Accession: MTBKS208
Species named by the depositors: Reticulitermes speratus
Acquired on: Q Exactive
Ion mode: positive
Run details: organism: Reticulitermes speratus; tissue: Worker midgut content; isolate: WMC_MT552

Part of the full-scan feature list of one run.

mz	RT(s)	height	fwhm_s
863.6918	2704	3.6e4	8
708.7230	2704	2.9e4	10
814.6094	2704	2.2e4	10
864.6954	2706	3.5e4	8
754.6926	2708	9.8e4	13
752.7495	2708	5.5e4	8
816.6433	2708	3.0e4	21
916.5700	2708	2.2e4	67
828.5169	2708	2.2e4	23
798.6671	2710	7.9e4	27
775.6224	2710	4.5e4	24
851.6530	2710	3.1e4	48
785.6634	2714	7.6e4	17
953.7429	2714	4.5e4	27
748.7186	2714	2.6e4	15
446.0071	2714	2.4e4	140
490.3179	2714	2.2e4	52
910.7720	2715	9.7e4	11
868.7397	2715	6.2e4	18
654.6405	2715	5.8e4	10
931.7015	2715	4.8e4	11
304.3067	2715	2.8e4	50
304.1862	2715	2.3e4	33
766.6502	2717	2.4e4	7
305.2155	2717	2.2e4	96
304.2627	2719	4.0e4	41
304.2715	2721	2.3e4	37
889.6682	2721	2.3e4	20
880.7394	2723	3.8e4	6
269.1747	2723	2.1e4	80
849.6950	2731	7.4e4	20
811.6791	2731	5.6e4	23
870.7550	2733	1.2e5	26
891.6846	2733	4.7e4	28
694.6144	2733	4.3e4	10
936.7873	2733	3.3e4	11
920.7716	2733	3.0e4	8
901.7261	2739	4.3e4	14
917.7008	2741	1.1e5	14
714.4295	2741	3.2e4	24
